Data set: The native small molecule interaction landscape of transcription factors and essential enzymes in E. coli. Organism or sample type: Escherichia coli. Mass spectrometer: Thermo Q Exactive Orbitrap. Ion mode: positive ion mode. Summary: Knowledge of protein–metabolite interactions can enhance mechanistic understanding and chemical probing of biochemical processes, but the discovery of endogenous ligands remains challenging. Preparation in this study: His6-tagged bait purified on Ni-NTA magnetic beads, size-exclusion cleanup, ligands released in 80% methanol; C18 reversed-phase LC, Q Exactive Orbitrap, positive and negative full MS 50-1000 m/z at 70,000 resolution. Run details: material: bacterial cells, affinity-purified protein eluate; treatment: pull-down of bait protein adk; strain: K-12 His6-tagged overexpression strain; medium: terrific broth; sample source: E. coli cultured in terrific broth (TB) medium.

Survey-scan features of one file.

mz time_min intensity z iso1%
942.751 1.02 5.5e5 - -
880.749 1.02 5.4e5 - -
360.863 1.02 5.4e5 - -
668.821 1.02 5.3e5 - -
734.767 1.02 4.9e5 - -
546.820 1.02 4.9e5 - -
692.803 1.02 4.8e5 - -
778.732 1.02 4.5e5 - -
159.062 1.02 4.2e5 - -
160.979 1.02 4.0e5 - -
630.802 1.02 3.4e5 - -
413.265 1.02 2.9e5 - -
1004.752 1.02 2.9e5 - -
276.925 1.02 2.6e5 - -
208.938 1.04 1.0e7 - -
332.915 1.04 5.3e6 - -
372.907 1.04 3.2e6 - -
438.879 1.04 2.6e6 - -
416.897 1.04 1.8e6 - -
610.768 1.04 1.6e6 - -
478.871 1.04 1.5e6 - -
310.933 1.04 1.4e6 - -
544.843 1.04 1.2e6 - -
500.879 1.04 1.2e6 - -
584.861 1.04 1.1e6 - -
522.862 1.04 9.4e5 - -
259.115 1.04 8.4e5 - -
478.897 1.04 8.4e5 - -
215.089 1.04 8.3e5 - -
394.915 1.04 8.3e5 - -
650.760 1.04 8.2e5 - -
339.908 1.04 8.1e5 - -
646.862 1.04 8.0e5 - -
540.898 1.04 7.7e5 - -
672.768 1.04 7.5e5 - -
606.843 1.04 7.5e5 - -
562.880 1.04 7.1e5 - -
291.140 1.04 6.9e5 - -
305.156 1.04 6.3e5 - -
326.053 1.04 6.2e5 - -
650.808 1.04 6.2e5 - -
906.678 1.04 6.0e5 - -
546.794 1.04 5.9e5 - -
1110.718 1.04 5.8e5 - -
118.088 1.04 5.5e5 - -
964.732 1.04 5.4e5 - -
694.750 1.04 5.4e5 - -
248.930 1.04 5.2e5 - -
730.844 1.04 5.1e5 - -
157.083 1.04 4.5e5 - -
299.916 1.04 4.4e5 - -
668.845 1.04 4.3e5 - -
884.696 1.04 3.5e5 - -
1194.699 1.04 3.4e5 - -
1278.679 1.04 3.3e5 - -
349.183 1.04 2.9e5 - -
335.167 1.04 2.9e5 - -
333.151 1.04 2.8e5 - -
572.791 1.04 2.5e5 - -
140.104 1.06 1.9e7 1 6
286.060 1.06 3.6e6 - -
237.244 1.06 3.5e6 - -
217.104 1.06 2.1e6 - -
261.130 1.06 1.3e6 - -
370.043 1.06 1.0e6 - -
442.900 1.06 1.0e6 - -
301.125 1.06 9.3e5 - -
303.141 1.06 7.3e5 - -
129.052 1.06 6.4e5 - -
169.949 1.06 5.5e5 - -
457.996 1.06 5.1e5 - -
445.873 1.06 4.9e5 - -
628.826 1.06 4.9e5 - -
581.997 1.06 4.3e5 - -
195.060 1.06 4.2e5 - -
506.866 1.06 4.1e5 - -
118.158 1.06 3.9e5 - -
181.023 1.06 3.8e5 - -
235.143 1.06 3.6e5 - -
665.979 1.06 3.4e5 - -
709.943 1.06 2.9e5 - -
151.034 1.06 2.8e5 - -
307.114 1.06 2.7e5 - -
700.833 1.06 2.6e5 - -
643.997 1.06 2.6e5 - -
611.868 1.06 2.3e5 - -
497.989 1.08 1.3e6 - -
563.960 1.08 1.2e6 - -
352.032 1.08 1.2e6 - -
526.830 1.08 9.4e5 - -
432.017 1.08 9.2e5 - -
541.978 1.08 7.2e5 - -
250.948 1.08 7.1e5 - -
1144.630 1.08 6.8e5 - -
972.720 1.08 5.8e5 - -
669.924 1.08 5.1e5 - -
532.869 1.08 4.9e5 - -
519.997 1.08 4.5e5 - -
400.902 1.08 4.4e5 - -
1330.629 1.08 4.2e5 - -
227.088 1.08 4.2e5 - -
382.889 1.08 3.4e5 - -
771.942 1.08 3.4e5 - -
888.741 1.08 3.1e5 - -
128.914 1.08 3.1e5 - -
122.057 1.08 2.8e5 - -
917.924 1.08 2.3e5 - -
460.012 1.08 2.1e5 - -
486.838 1.10 1.8e7 1 5
636.791 1.10 6.7e6 1 8
658.773 1.10 6.3e6 1 9
592.802 1.10 6.0e6 1 8
420.866 1.10 4.5e6 1 5
764.736 1.10 3.6e6 1 10
804.757 1.10 3.1e6 1 11
954.683 1.10 3.1e6 1 11
698.765 1.10 2.6e6 1 9
822.792 1.10 2.5e6 1 13
932.701 1.10 2.2e6 1 8
826.737 1.10 2.1e6 1 14
742.755 1.10 2.1e6 - -
976.663 1.10 1.5e6 1 16
392.024 1.10 1.5e6 - -
1012.738 1.10 1.2e6 - -
1100.666 1.10 1.2e6 - -
870.698 1.10 1.2e6 - -
1016.655 1.10 1.1e6 - -
554.825 1.10 1.0e6 - -
1078.683 1.10 9.4e5 - -
620.796 1.10 9.0e5 - -
1228.586 1.10 8.8e5 - -
1202.684 1.10 8.4e5 - -
422.884 1.10 8.3e5 - -
1082.627 1.10 8.2e5 - -
1188.593 1.10 7.7e5 - -
1246.648 1.10 7.3e5 - -
1348.668 1.10 7.2e5 - -
1410.667 1.10 7.0e5 - -
1038.665 1.10 6.0e5 - -
1224.666 1.10 5.6e5 - -
625.960 1.10 5.4e5 - -
492.850 1.10 5.3e5 - -
616.851 1.10 4.9e5 - -
1388.686 1.10 4.6e5 - -
1206.628 1.10 4.5e5 - -
994.701 1.10 4.5e5 - -
470.869 1.10 4.4e5 - -
889.746 1.10 4.0e5 - -
1400.521 1.10 3.8e5 - -
888.709 1.10 3.8e5 - -
202.933 1.10 3.4e5 - -
138.089 1.10 3.4e5 - -
1268.632 1.10 2.8e5 - -
164.143 1.10 2.7e5 - -
510.887 1.10 2.6e5 - -
1378.537 1.10 2.6e5 - -
1392.627 1.10 2.5e5 - -
1018.657 1.10 2.5e5 - -
233.944 1.10 2.4e5 - -
1166.609 1.10 2.1e5 - -
128.953 1.11 2.4e8 1 1
274.909 1.11 1.0e8 1 3
234.917 1.11 9.6e7 1 3
340.881 1.11 5.9e7 1 4
168.946 1.11 4.1e7 - -
380.874 1.11 3.9e7 1 4
446.845 1.11 2.8e7 1 5
318.899 1.11 2.0e7 1 4
402.881 1.11 1.5e7 1 5
424.863 1.11 1.5e7 1 5
552.809 1.11 1.4e7 1 6
486.864 1.11 9.8e6 1 6
314.902 1.11 8.7e6 1 3
570.846 1.11 8.6e6 1 8
508.846 1.11 7.6e6 1 6
530.827 1.11 7.1e6 1 5
654.828 1.11 6.5e6 1 8
592.828 1.11 6.5e6 1 8
252.927 1.11 6.3e6 - -
548.864 1.11 6.1e6 1 9
614.809 1.11 5.8e6 1 9
302.904 1.11 5.5e6 - -
632.846 1.11 5.3e6 1 11
380.899 1.11 5.2e6 1 9
676.810 1.11 5.1e6 1 11
698.792 1.11 4.9e6 1 9
720.773 1.11 4.0e6 1 10
408.868 1.11 3.8e6 - -
354.894 1.11 3.8e6 - -
782.774 1.11 3.5e6 1 8
358.892 1.11 3.4e6 - -
342.897 1.11 3.4e6 - -
800.810 1.11 3.3e6 1 12
906.774 1.11 2.8e6 1 14
884.792 1.11 2.8e6 1 14
1136.739 1.11 2.6e6 1 20
968.774 1.11 2.5e6 1 14
1052.757 1.11 2.3e6 1 17
236.933 1.11 2.1e6 - -
448.862 1.11 2.0e6 - -
1158.721 1.11 2.0e6 1 19
990.756 1.11 2.0e6 1 11
760.792 1.11 1.8e6 1 13
1242.704 1.11 1.6e6 1 19
1220.721 1.11 1.5e6 1 27
514.832 1.11 1.5e6 - -
1096.720 1.11 1.3e6 - -
1326.686 1.11 1.3e6 - -
150.127 1.11 1.3e6 - -
910.722 1.11 1.2e6 - -
1180.702 1.11 1.2e6 1 22
778.828 1.11 1.2e6 - -
950.738 1.11 1.2e6 1 15
1264.685 1.11 1.2e6 - -
844.774 1.11 1.1e6 - -
1056.701 1.11 1.1e6 - -
316.920 1.11 1.1e6 - -
1304.704 1.11 1.1e6 - -
866.724 1.11 9.6e5 - -
356.912 1.11 9.6e5 - -
1034.719 1.11 9.6e5 - -
386.886 1.11 8.6e5 - -
398.884 1.11 8.5e5 - -
1140.684 1.11 8.3e5 - -
1286.667 1.11 8.1e5 - -
1118.701 1.11 8.0e5 - -
1122.620 1.11 7.3e5 - -
1294.557 1.11 6.6e5 - -
946.792 1.11 6.4e5 - -
576.832 1.11 6.3e5 - -
1114.757 1.11 6.2e5 - -
1370.648 1.11 5.8e5 - -
1432.648 1.11 5.7e5 - -
862.810 1.11 5.3e5 - -
638.833 1.11 5.2e5 - -
866.760 1.11 5.1e5 - -
193.952 1.11 5.0e5 - -
462.876 1.11 4.9e5 - -
598.815 1.11 4.7e5 - -
405.880 1.11 4.7e5 - -
448.886 1.11 4.5e5 - -
554.851 1.11 4.4e5 - -
1312.592 1.11 4.2e5 - -
660.815 1.11 4.1e5 - -
181.131 1.11 3.8e5 - -
744.795 1.11 3.4e5 - -
1250.591 1.11 3.4e5 - -
844.723 1.11 3.4e5 - -
568.841 1.11 3.2e5 - -
196.940 1.11 3.1e5 - -
634.813 1.11 3.0e5 - -
784.814 1.11 2.8e5 - -
722.814 1.11 2.7e5 - -
726.760 1.11 2.5e5 - -
184.057 1.11 2.5e5 - -
868.796 1.11 2.3e5 - -
890.780 1.11 2.0e5 - -
296.917 1.13 9.1e6 1 4
464.882 1.13 6.7e6 1 6
526.882 1.13 5.4e6 1 9
716.828 1.13 4.5e6 1 15
186.109 1.13 3.5e6 - -
738.810 1.13 3.1e6 1 12
694.846 1.13 2.2e6 1 14
212.935 1.13 2.1e6 - -
1074.739 1.13 2.1e6 1 22
610.864 1.13 2.0e6 - -
928.756 1.13 1.8e6 1 11
358.917 1.13 1.3e6 - -
1030.774 1.13 9.7e5 - -
1060.648 1.13 5.7e5 - -
1308.646 1.13 5.3e5 - -
848.719 1.13 4.8e5 - -
1494.649 1.13 4.7e5 - -
528.849 1.13 4.1e5 - -
1184.646 1.13 3.9e5 - -
682.796 1.13 3.0e5 - -
1476.610 1.13 2.2e5 - -
731.924 1.13 2.1e5 - -
280.923 1.13 2.1e5 - -
815.906 1.13 2.1e5 - -
704.778 1.13 2.1e5 - -
806.797 1.13 2.0e5 - -
1070.695 1.13 1.7e5 - -
125.113 1.15 4.0e5 - -
183.185 1.15 3.4e5 - -
137.115 1.15 1.7e5 - -
678.850 1.15 1.7e5 - -
568.801 1.15 1.4e5 - -
130.957 1.17 1.8e6 - -
116.143 1.17 1.7e6 1 9
603.953 1.17 7.7e5 - -
687.961 1.17 3.4e5 - -
199.216 1.17 1.9e5 - -
753.906 1.17 1.9e5 - -
170.177 1.17 1.6e5 - -
752.804 1.17 1.4e5 - -
1023.887 1.17 1.3e5 - -
476.007 1.19 6.9e5 - -
187.113 1.19 3.1e5 - -
1001.906 1.19 2.2e5 - -
939.906 1.19 2.1e5 - -
155.154 1.19 1.2e5 - -
436.014 1.21 1.4e6 - -
498.014 1.21 5.7e5 - -
414.032 1.21 5.6e5 - -
749.961 1.21 3.4e5 - -
190.953 1.21 2.5e5 - -
330.050 1.21 1.8e5 - -
727.979 1.21 1.7e5 - -
449.983 1.21 1.6e5 - -
393.028 1.21 1.5e5 - -
304.026 1.23 2.1e5 - -
515.955 1.23 1.7e5 - -
564.963 1.23 1.5e5 - -
409.990 1.25 2.1e5 - -
247.071 1.25 1.6e5 - -
287.064 1.27 2.9e5 - -
128.915 1.27 1.7e5 - -
437.018 1.27 1.7e5 - -
353.035 1.27 1.5e5 - -
203.244 1.27 1.4e5 - -
142.948 1.29 2.7e5 - -
344.019 1.31 2.0e5 - -
290.852 1.35 2.4e5 - -
211.193 1.35 1.7e5 - -
184.888 1.39 3.3e5 - -
224.881 1.39 2.3e5 - -
330.845 1.39 1.7e5 - -
277.201 1.39 1.4e5 - -
204.922 1.39 1.4e5 - -
118.089 1.43 2.5e5 - -
181.100 1.43 2.0e5 - -
235.140 1.43 1.2e5 - -
180.096 1.51 2.9e6 - -
246.068 1.51 1.5e6 - -
301.224 1.51 2.6e5 - -
297.212 1.53 2.7e5 - -
257.219 1.55 7.1e5 1 16
469.147 1.57 1.4e5 - -
118.088 1.63 2.6e5 - -
403.176 1.63 1.8e5 - -
164.127 1.63 1.6e5 - -
265.131 1.63 1.2e5 - -
440.837 1.71 1.8e5 - -
568.782 1.73 1.2e5 - -
330.875 1.75 1.3e5 - -
290.883 1.77 1.7e6 - -
356.855 1.77 7.7e5 - -
396.847 1.77 5.3e5 - -
224.912 1.77 2.8e5 - -
462.819 1.77 2.7e5 - -
418.855 1.77 2.2e5 - -
502.811 1.77 1.4e5 - -
451.988 1.77 1.3e5 - -
184.919 1.79 1.4e6 - -
312.891 1.79 2.3e5 - -
252.889 1.79 2.0e5 - -
368.006 1.79 1.6e5 - -
292.882 1.79 1.4e5 - -
186.917 1.79 1.4e5 - -
480.855 1.79 1.3e5 - -
118.157 1.82 2.1e5 - -
502.837 1.82 1.3e5 - -
396.873 1.84 1.6e5 - -
144.927 1.86 8.6e6 - -
250.891 1.86 2.3e6 1 3
266.865 1.86 7.4e5 - -
146.925 1.86 7.1e5 - -
334.873 1.86 4.6e5 - -
268.901 1.86 1.4e5 - -
302.034 1.90 3.4e5 - -
200.893 1.90 3.2e5 - -
372.829 1.90 3.0e5 - -
202.083 1.90 2.4e5 - -
262.042 1.90 1.5e5 - -
160.901 1.92 1.7e6 - -
306.857 1.92 5.4e5 - -
162.899 1.92 3.0e5 - -
412.821 1.92 1.8e5 - -
350.847 1.92 1.6e5 - -
145.930 1.92 1.4e5 - -
196.070 1.96 3.2e5 - -
156.078 1.98 4.6e5 1 11
265.132 2.05 1.3e5 - -
203.248 2.48 3.5e5 - -
321.167 2.54 2.9e5 - -
709.150 2.58 1.2e5 - -
304.096 2.65 1.2e5 - -
323.163 2.69 1.2e5 - -
177.055 2.73 1.9e5 - -
218.082 2.75 3.3e5 - -
302.100 2.77 3.3e5 - -
265.365 2.77 1.3e5 - -
131.154 2.82 2.6e5 - -
362.194 2.82 1.6e5 - -
164.127 2.84 2.3e5 - -
265.248 2.90 1.6e8 - -
492.403 2.92 1.9e5 - -
118.157 3.01 1.9e5 - -
